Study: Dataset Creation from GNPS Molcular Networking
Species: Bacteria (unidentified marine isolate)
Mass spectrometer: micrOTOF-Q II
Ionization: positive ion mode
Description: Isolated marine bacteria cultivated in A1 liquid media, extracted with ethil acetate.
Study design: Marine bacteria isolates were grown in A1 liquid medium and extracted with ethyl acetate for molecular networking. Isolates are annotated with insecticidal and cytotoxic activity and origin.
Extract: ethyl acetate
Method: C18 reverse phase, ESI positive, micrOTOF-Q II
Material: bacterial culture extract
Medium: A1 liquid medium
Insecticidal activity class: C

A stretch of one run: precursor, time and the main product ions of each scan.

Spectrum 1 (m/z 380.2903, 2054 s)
102.123 4,
127.049 3,
143.060 2,
165.959 2,
338.336 5,
352.292 6,
354.374 3,
363.292 3,
363.746 1,
365.322 2,
378.181 4,
378.301 1,
380.293 100

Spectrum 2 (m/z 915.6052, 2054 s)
101.070 100,
129.088 47,
283.191 69,
316.229 76,
331.235 69,
333.215 64,
359.693 34,
463.090 26,
464.335 52,
563.346 69,
564.384 59,
573.320 31,
623.077 38,
683.393 26,
697.407 36,
754.559 50,
765.873 26,
815.470 34,
816.475 45,
860.495 69,
873.622 50,
903.897 55

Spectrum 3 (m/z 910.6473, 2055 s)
95.081 16,
127.031 21,
276.699 31,
299.255 26,
300.285 26,
328.291 21,
333.120 20,
353.210 19,
369.259 35,
370.263 58,
387.266 93,
388.273 73,
389.291 100,
390.264 22,
416.323 30,
436.316 18,
519.294 25,
656.513 19,
706.466 20,
716.562 19,
736.485 25,
793.526 23

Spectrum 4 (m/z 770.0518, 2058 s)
102.122 28,
110.055 47,
133.086 44,
177.107 30,
263.141 39,
276.149 42,
283.195 36,
299.305 29,
302.207 28,
341.330 100,
342.335 27,
353.218 36,
355.787 31,
393.188 31,
421.242 28,
557.437 36,
691.432 27,
751.655 27,
761.030 63,
764.027 39,
765.843 60,
767.548 36

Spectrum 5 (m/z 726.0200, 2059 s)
111.123 18,
133.099 15,
295.710 17,
321.773 12,
326.231 14,
334.276 13,
341.350 25,
343.356 13,
347.234 15,
377.213 17,
378.405 12,
385.365 15,
405.331 13,
613.335 22,
679.452 13,
685.431 100,
686.450 24,
701.375 16,
711.595 13,
716.508 14,
717.487 33,
723.514 21

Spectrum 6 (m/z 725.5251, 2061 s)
113.052 53,
133.084 57,
265.161 33,
283.306 41,
297.303 47,
298.170 30,
314.249 31,
333.206 33,
341.329 56,
342.352 33,
356.291 58,
385.370 75,
414.762 30,
459.275 32,
663.462 49,
664.459 34,
685.445 100,
686.412 38,
701.455 33,
711.567 68,
717.514 65,
719.970 43

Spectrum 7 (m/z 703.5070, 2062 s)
94.062 16,
254.134 24,
277.154 19,
283.170 20,
295.685 30,
296.693 19,
298.310 23,
313.282 36,
314.256 21,
320.161 18,
320.354 19,
341.329 18,
385.364 43,
386.390 21,
427.418 17,
439.205 81,
496.260 27,
514.803 24,
535.436 21,
663.456 100,
700.526 22,
701.546 67

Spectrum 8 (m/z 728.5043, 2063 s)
133.089 40,
254.144 32,
276.170 34,
285.274 26,
341.340 72,
355.784 29,
358.275 32,
369.248 55,
374.778 26,
382.253 28,
386.358 27,
459.284 27,
529.331 43,
558.400 28,
685.427 39,
686.428 52,
687.467 28,
712.597 48,
717.518 25,
725.536 81,
726.030 100,
726.547 90

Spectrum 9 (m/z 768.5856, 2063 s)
101.065 5,
117.086 10,
199.163 5,
200.172 8,
276.149 8,
283.283 5,
291.272 6,
309.190 5,
310.206 5,
328.744 7,
334.769 7,
345.129 5,
385.357 5,
388.259 6,
407.304 7,
415.247 6,
437.230 5,
491.437 5,
651.443 6,
711.137 5,
766.608 10,
768.586 100

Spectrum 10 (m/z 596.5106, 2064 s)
158.124 12,
268.049 6,
285.281 9,
299.288 11,
300.291 16,
311.319 9,
328.937 9,
329.302 100,
330.305 16,
331.319 9,
357.189 12,
372.344 9,
385.364 11,
387.335 8,
388.343 7,
401.379 9,
523.428 9,
578.544 9,
579.480 56,
580.506 15,
589.883 9,
596.509 23

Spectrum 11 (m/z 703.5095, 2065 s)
117.088 26,
254.144 31,
274.173 28,
276.153 29,
309.183 43,
341.336 80,
353.220 34,
385.364 63,
397.243 28,
419.222 31,
421.239 48,
439.186 34,
485.319 26,
495.256 28,
513.381 28,
663.463 38,
695.491 49,
696.008 35,
697.473 41,
700.558 36,
701.551 54,
703.515 100

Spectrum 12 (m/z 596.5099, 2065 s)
103.082 11,
273.273 10,
285.297 16,
286.287 10,
299.294 22,
300.296 14,
327.216 21,
327.344 12,
329.309 100,
330.310 16,
347.313 12,
371.384 11,
375.131 11,
387.350 14,
405.342 10,
433.229 10,
445.380 14,
521.442 12,
561.464 11,
579.507 43,
580.486 18,
593.566 13

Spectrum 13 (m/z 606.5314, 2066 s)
130.141 24,
275.088 25,
301.938 26,
310.298 44,
311.314 32,
322.252 21,
328.183 32,
355.406 21,
360.194 32,
369.381 100,
370.376 39,
385.446 23,
388.388 30,
395.310 41,
432.376 22,
449.298 24,
463.344 23,
472.354 26,
506.449 24,
562.575 23,
603.503 25,
604.560 62

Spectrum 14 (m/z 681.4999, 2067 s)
133.086 100,
276.145 48,
283.165 28,
295.684 51,
333.773 30,
339.714 27,
341.339 79,
353.209 29,
358.276 44,
377.804 58,
383.146 34,
385.352 65,
397.251 41,
439.230 27,
463.226 26,
573.349 26,
663.452 100,
664.463 54,
667.533 51,
672.970 38,
673.464 25,
678.441 31

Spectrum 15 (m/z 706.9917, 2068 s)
101.056 34,
117.096 32,
133.083 100,
291.212 36,
297.308 63,
333.189 52,
334.263 36,
341.336 42,
356.292 32,
358.259 60,
369.365 54,
386.383 41,
419.233 50,
439.195 83,
495.253 41,
527.302 39,
696.483 46,
697.485 44,
697.956 48,
701.378 33,
704.008 63,
704.515 79

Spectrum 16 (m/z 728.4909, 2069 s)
274.174 13,
320.174 14,
328.745 13,
333.191 15,
336.265 11,
341.339 18,
358.795 9,
377.206 9,
378.222 11,
419.221 10,
459.258 9,
640.355 12,
655.334 10,
685.431 16,
687.424 9,
711.584 11,
711.724 13,
712.573 18,
718.018 11,
725.557 100,
726.018 42,
726.553 53

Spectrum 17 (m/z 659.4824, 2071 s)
111.126 48,
133.089 56,
254.147 60,
265.163 65,
287.157 37,
295.701 30,
309.186 44,
341.340 62,
342.336 32,
353.214 63,
355.791 34,
377.197 63,
385.363 100,
386.377 55,
419.207 31,
421.235 44,
443.287 31,
559.368 33,
651.447 30,
653.451 36,
657.531 64,
659.486 91

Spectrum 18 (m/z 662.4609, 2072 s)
117.091 21,
133.080 26,
135.101 21,
254.142 26,
265.183 27,
276.140 22,
311.286 41,
325.258 22,
333.198 28,
336.258 36,
341.342 61,
377.214 33,
385.366 56,
419.214 22,
515.380 20,
557.425 21,
607.391 29,
613.346 23,
653.449 21,
657.341 30,
658.359 22,
662.460 100

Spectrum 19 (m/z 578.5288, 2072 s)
117.087 15,
169.196 10,
257.110 8,
298.333 10,
311.330 64,
312.323 29,
318.218 13,
366.303 8,
369.373 81,
370.377 22,
391.375 12,
403.267 8,
427.416 9,
428.465 8,
485.487 8,
492.395 10,
561.507 100,
562.503 38,
563.539 8,
564.552 9,
575.431 19,
576.439 15

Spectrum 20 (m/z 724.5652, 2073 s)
89.056 35,
135.095 35,
157.174 41,
169.188 35,
287.169 39,
296.198 35,
297.690 43,
333.182 40,
341.342 100,
369.367 39,
385.361 68,
397.244 42,
419.289 40,
443.279 35,
485.315 44,
516.348 35,
557.411 37,
621.427 40,
679.457 49,
710.555 40,
718.015 44,
722.536 64

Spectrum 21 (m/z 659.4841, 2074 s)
133.085 65,
265.160 56,
276.152 28,
295.707 32,
297.312 60,
309.188 37,
336.255 54,
341.342 98,
353.226 46,
358.266 33,
377.219 46,
385.372 37,
397.241 62,
421.246 28,
459.282 48,
527.307 35,
650.963 55,
651.450 33,
653.440 33,
653.962 37,
657.409 60,
659.480 100

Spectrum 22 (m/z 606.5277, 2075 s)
130.062 15,
279.164 20,
293.261 15,
307.267 38,
309.302 17,
311.324 84,
312.340 19,
327.378 17,
369.367 100,
370.366 18,
427.412 19,
434.351 15,
519.475 14,
531.419 13,
546.446 12,
561.523 22,
589.283 17,
589.435 18,
603.274 11,
603.465 15,
604.486 19,
606.527 100

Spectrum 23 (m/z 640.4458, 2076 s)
117.091 25,
133.085 100,
274.204 25,
276.148 43,
297.303 31,
299.295 38,
309.191 26,
336.754 27,
341.335 90,
342.344 27,
377.207 52,
385.370 38,
386.373 31,
421.246 60,
505.278 34,
557.454 24,
613.348 29,
623.509 52,
624.502 26,
631.428 35,
637.422 26,
638.655 26

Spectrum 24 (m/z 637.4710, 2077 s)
89.055 33,
117.091 30,
133.083 27,
254.132 35,
274.173 31,
276.166 37,
295.682 25,
297.308 32,
298.161 35,
309.185 36,
333.179 26,
341.346 61,
353.217 33,
358.266 40,
371.228 27,
377.225 45,
385.373 100,
386.370 24,
397.240 28,
421.238 26,
623.508 49,
635.387 29

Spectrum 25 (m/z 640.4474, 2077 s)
133.085 96,
276.159 46,
297.319 43,
327.197 53,
336.252 68,
336.765 41,
341.351 87,
342.335 56,
353.228 58,
371.228 57,
377.213 84,
385.372 60,
419.231 72,
421.235 85,
441.277 47,
505.787 48,
569.324 60,
613.343 46,
623.515 68,
629.455 67,
631.440 66,
638.511 100

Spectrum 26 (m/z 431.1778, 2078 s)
103.056 2,
110.052 2,
218.174 2,
283.103 2,
309.183 2,
361.311 2,
387.128 2,
390.097 2,
399.121 2,
400.114 4,
401.123 10,
415.141 50,
416.154 14,
417.145 5,
429.311 15,
429.470 3,
431.178 100

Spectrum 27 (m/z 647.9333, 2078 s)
111.109 7,
126.132 8,
133.087 14,
251.180 7,
262.126 17,
305.161 8,
341.346 13,
342.344 7,
343.271 7,
350.684 9,
353.213 12,
365.147 9,
385.376 7,
386.377 8,
397.233 11,
403.336 10,
464.834 8,
537.039 7,
629.299 10,
639.424 8,
644.511 9,
645.488 100

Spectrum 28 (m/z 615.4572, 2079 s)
117.091 28,
133.080 28,
276.153 24,
297.304 24,
327.194 24,
333.186 39,
334.187 33,
341.335 39,
377.218 27,
385.358 49,
397.250 24,
415.263 41,
416.250 29,
480.805 25,
491.422 29,
557.445 29,
591.346 32,
606.949 40,
612.494 88,
613.356 27,
613.502 56,
615.456 100

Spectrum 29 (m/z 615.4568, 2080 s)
111.113 22,
133.086 36,
265.166 21,
283.178 16,
296.193 19,
297.315 34,
341.339 49,
353.219 37,
371.217 22,
385.367 42,
397.241 17,
415.260 21,
421.239 33,
472.298 20,
481.285 19,
547.325 20,
595.461 20,
607.451 19,
612.493 56,
613.353 38,
613.471 27,
615.458 100

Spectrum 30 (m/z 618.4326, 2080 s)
133.082 24,
254.145 29,
266.176 22,
276.159 45,
287.181 24,
309.195 28,
333.186 41,
341.339 25,
342.348 32,
377.208 28,
385.352 38,
419.230 21,
421.248 58,
499.341 23,
507.263 22,
513.391 26,
584.544 20,
609.902 40,
610.431 22,
613.345 35,
615.449 100,
616.468 51

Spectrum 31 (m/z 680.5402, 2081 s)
155.135 29,
265.172 38,
280.191 43,
297.310 33,
299.726 35,
309.162 38,
311.322 47,
327.078 30,
333.173 40,
336.771 32,
340.205 35,
341.344 89,
353.217 29,
358.795 34,
385.367 100,
439.192 30,
463.233 48,
661.443 46,
663.458 74,
673.139 30,
677.484 47,
678.500 82

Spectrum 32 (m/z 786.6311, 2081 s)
117.090 8,
262.195 6,
285.269 7,
310.204 4,
356.282 4,
386.781 6,
407.318 4,
422.244 6,
432.299 6,
456.278 5,
459.264 7,
469.418 5,
487.306 5,
524.837 4,
622.374 6,
640.489 5,
714.471 5,
741.622 6,
769.610 8,
770.601 6,
772.578 7,
786.630 100

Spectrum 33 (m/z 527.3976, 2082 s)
130.161 3,
133.077 4,
265.110 4,
290.177 4,
298.262 3,
314.297 3,
327.206 7,
339.318 3,
386.477 3,
395.303 2,
401.283 3,
418.363 3,
419.255 2,
455.943 3,
485.355 3,
507.436 4,
524.555 4,
524.620 4,
525.294 10,
525.429 5,
525.536 9,
527.391 100

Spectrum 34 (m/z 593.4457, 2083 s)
133.087 80,
287.194 88,
297.316 66,
299.296 87,
309.191 68,
310.299 55,
314.241 33,
327.203 51,
333.184 45,
341.349 100,
342.327 41,
353.205 49,
355.802 71,
377.235 35,
385.359 41,
386.361 43,
421.238 34,
430.258 35,
459.280 52,
547.343 35,
579.484 70,
580.487 36

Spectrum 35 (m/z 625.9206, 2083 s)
93.067 58,
149.163 62,
284.142 57,
285.010 56,
311.281 54,
325.304 53,
327.191 68,
328.658 56,
337.271 61,
356.317 53,
359.220 75,
388.247 53,
396.329 57,
415.247 81,
431.096 54,
453.316 54,
485.346 81,
491.307 56,
505.335 72,
513.509 61,
620.397 58,
623.469 100

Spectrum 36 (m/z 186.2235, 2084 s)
51.529 45,
93.049 29,
119.584 8,
130.155 100,
186.226 52

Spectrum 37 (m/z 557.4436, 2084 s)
102.123 15,
130.157 1,
284.176 1,
290.221 2,
302.226 1,
345.357 2,
355.083 1,
356.081 1,
371.232 2,
372.227 2,
425.220 2,
470.440 1,
471.254 2,
504.234 2,
522.506 1,
523.421 1,
539.432 2,
540.421 2,
554.349 2,
554.483 2,
555.451 22,
557.440 100

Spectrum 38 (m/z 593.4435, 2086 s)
117.087 61,
133.086 53,
276.153 53,
283.167 31,
297.309 52,
309.190 36,
310.324 37,
333.193 40,
341.339 100,
353.210 39,
377.220 45,
385.361 27,
386.361 26,
405.356 34,
419.216 23,
421.241 43,
441.267 36,
450.274 33,
471.321 27,
525.310 23,
579.481 61,
591.435 29

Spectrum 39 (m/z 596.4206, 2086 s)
111.115 29,
133.086 52,
283.160 23,
298.162 26,
299.303 51,
309.179 21,
333.187 51,
341.340 72,
343.325 22,
358.767 25,
377.222 59,
385.365 69,
386.365 23,
421.241 100,
441.273 25,
469.378 26,
501.339 35,
569.318 25,
579.492 49,
580.506 22,
591.366 26,
594.585 30

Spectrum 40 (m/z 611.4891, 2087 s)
245.163 1,
298.079 1,
309.288 2,
371.234 1,
372.250 1,
386.360 1,
389.266 1,
415.254 2,
416.268 2,
449.396 2,
459.264 2,
495.351 1,
507.432 3,
508.441 1,
545.355 1,
565.474 9,
566.466 3,
594.483 1,
595.475 6,
596.482 2,
609.370 2,
611.487 100

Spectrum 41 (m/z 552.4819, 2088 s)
285.273 7,
286.284 5,
298.352 10,
299.343 4,
343.337 5,
535.454 3,
550.627 100

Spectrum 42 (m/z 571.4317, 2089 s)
133.086 92,
254.145 40,
265.176 56,
283.186 32,
297.320 48,
309.186 95,
327.205 75,
341.345 63,
353.211 73,
371.220 68,
377.218 100,
397.244 42,
421.242 94,
437.763 45,
455.346 36,
503.310 44,
525.286 33,
529.360 34,
547.325 36,
565.386 35,
569.349 35,
569.565 40

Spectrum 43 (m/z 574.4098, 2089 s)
133.093 40,
254.132 48,
255.143 29,
283.170 39,
287.140 35,
333.191 68,
341.344 100,
353.213 50,
359.194 38,
377.216 41,
385.353 69,
421.250 46,
439.276 40,
441.309 35,
463.249 38,
557.380 36,
569.331 81,
570.326 42,
571.480 60,
572.485 46

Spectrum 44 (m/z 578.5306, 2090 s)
94.070 9,
117.091 35,
127.136 9,
130.166 29,
280.070 9,
282.228 9,
283.299 19,
308.715 9,
310.374 8,
311.337 72,
341.343 18,
342.219 11,
369.369 100,
370.359 24,
427.399 13,
561.508 55,
562.506 29,
563.544 9,
575.332 10,
576.384 71,
576.601 30,
576.879 36

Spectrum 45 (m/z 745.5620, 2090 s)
101.059 24,
111.113 15,
117.094 19,
172.118 15,
273.178 21,
291.208 35,
310.208 15,
313.192 16,
329.301 16,
329.780 16,
341.337 28,
349.256 20,
357.341 16,
369.368 18,
387.296 15,
407.309 23,
417.384 23,
547.341 40,
727.567 16,
728.541 16,
742.595 52,
743.617 100

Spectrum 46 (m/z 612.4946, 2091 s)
267.176 16,
283.168 17,
297.101 14,
307.760 16,
309.188 14,
315.820 15,
328.741 18,
371.212 17,
415.257 55,
507.439 83,
508.433 41,
535.452 17,
565.480 100,
579.476 17,
594.490 35,
595.477 67,
596.470 21,
597.462 24,
599.500 18,
606.923 18,
609.363 16,
610.501 36

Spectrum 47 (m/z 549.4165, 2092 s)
256.304 12,
283.174 39,
298.340 100,
299.355 19,
311.305 12,
333.200 14,
341.340 48,
343.317 52,
353.230 23,
355.234 13,
377.211 17,
385.374 18,
414.301 13,
417.236 13,
430.304 13,
447.418 25,
503.314 35,
509.305 13,
544.178 14,
547.366 45,
547.618 12,
549.419 19

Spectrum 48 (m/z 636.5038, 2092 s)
254.154 9,
265.165 8,
273.171 13,
311.286 10,
321.245 10,
336.258 8,
345.299 8,
349.249 13,
357.337 9,
417.340 10,
435.371 8,
441.273 10,
453.883 10,
499.314 8,
501.382 8,
616.406 9,
618.457 11,
619.470 13,
623.550 8,
633.481 16,
634.470 51,
636.501 100

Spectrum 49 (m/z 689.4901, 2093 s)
101.058 100,
269.709 12,
280.195 38,
287.195 29,
288.230 12,
292.716 21,
296.180 15,
307.239 13,
309.718 17,
324.218 25,
341.347 19,
353.241 13,
362.230 13,
371.234 14,
425.316 13,
503.325 14,
505.323 17,
531.336 13,
563.372 24,
589.388 12,
686.507 15,
687.513 15

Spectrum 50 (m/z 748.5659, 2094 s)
117.090 31,
270.712 17,
273.192 16,
283.303 36,
311.338 32,
331.208 29,
341.338 54,
342.355 20,
349.235 19,
369.365 41,
371.225 20,
387.237 18,
427.407 40,
457.414 17,
465.319 20,
515.453 15,
547.331 23,
723.467 17,
735.623 43,
745.547 18,
746.542 45,
748.565 100

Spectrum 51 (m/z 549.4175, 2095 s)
117.090 23,
133.083 30,
283.169 18,
298.347 100,
299.342 21,
309.188 24,
327.201 20,
333.200 22,
341.335 32,
343.308 32,
349.175 20,
385.370 33,
386.371 18,
415.244 22,
419.234 20,
419.361 17,
421.246 17,
503.304 22,
525.290 31,
535.455 40,
546.497 18,
547.337 35

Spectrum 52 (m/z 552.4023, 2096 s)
133.086 5,
283.175 3,
285.275 7,
298.348 12,
341.333 4,
343.319 13,
525.297 5,
535.453 4,
550.629 100

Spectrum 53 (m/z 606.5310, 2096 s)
101.052 3,
117.088 6,
250.196 4,
258.178 4,
279.175 4,
295.314 4,
309.271 6,
310.279 4,
311.329 42,
312.331 18,
369.372 100,
370.375 9,
393.300 4,
427.417 3,
561.503 10,
562.520 10,
565.515 4,
577.777 4,
580.350 3,
590.483 5,
604.531 6,
606.538 23

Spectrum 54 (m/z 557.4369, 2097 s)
102.125 14,
103.134 1,
108.085 1,
119.094 2,
123.109 1,
297.243 1,
321.215 1,
327.210 2,
338.123 1,
371.231 5,
372.225 2,
384.373 2,
425.729 2,
431.271 1,
459.315 2,
485.763 1,
537.453 3,
554.373 3,
554.545 3,
554.877 2,
555.447 7,
557.437 100

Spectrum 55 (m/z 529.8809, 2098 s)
109.096 22,
111.119 23,
117.085 22,
258.211 22,
288.180 23,
309.183 31,
341.332 32,
345.211 27,
377.223 56,
385.259 24,
391.275 21,
395.212 34,
437.235 38,
448.799 22,
469.415 22,
487.310 21,
503.298 52,
513.374 31,
514.403 28,
518.973 20,
525.284 100,
527.444 33

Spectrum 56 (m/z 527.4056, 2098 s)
101.056 26,
133.086 86,
276.149 35,
315.292 20,
327.200 47,
336.146 20,
353.215 43,
359.776 23,
373.207 49,
377.202 26,
384.275 20,
384.745 22,
392.737 20,
397.239 23,
413.297 25,
415.240 20,
421.243 32,
509.393 52,
510.414 20,
524.502 28,
525.305 100,
525.508 49

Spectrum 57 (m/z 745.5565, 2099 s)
117.087 55,
262.183 19,
273.195 32,
291.224 22,
299.727 17,
329.287 17,
331.247 30,
341.327 28,
349.270 19,
379.228 21,
389.246 37,
407.323 15,
475.390 16,
493.392 15,
507.418 16,
679.453 19,
705.519 16,
727.551 16,
728.568 30,
742.593 51,
743.617 96,
745.553 100

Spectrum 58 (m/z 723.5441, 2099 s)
117.093 53,
270.701 18,
279.170 29,
283.298 42,
284.296 17,
291.213 31,
331.210 19,
341.342 100,
349.254 34,
359.256 22,
367.262 18,
369.374 35,
371.306 23,
389.255 64,
465.348 36,
487.339 26,
505.342 19,
523.384 18,
705.465 17,
707.603 50,
721.517 91,
721.733 19

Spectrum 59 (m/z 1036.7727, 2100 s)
111.149 2,
133.075 3,
306.716 2,
352.674 1,
353.257 2,
354.216 2,
358.763 3,
399.338 2,
406.191 2,
435.323 2,
459.849 3,
520.234 2,
558.409 1,
617.399 2,
626.631 2,
882.564 2,
928.614 1,
947.141 2,
967.886 1,
1019.740 7,
1031.923 2,
1036.773 100

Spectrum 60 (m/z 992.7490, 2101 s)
113.130 8,
117.092 13,
133.087 21,
237.150 9,
313.326 11,
370.163 11,
373.077 10,
396.283 7,
484.547 9,
557.954 5,
569.340 10,
669.153 8,
691.787 8,
724.469 12,
765.758 5,
931.622 8,
975.725 9,
976.695 6,
977.044 9,
988.410 5,
989.481 8,
992.747 100
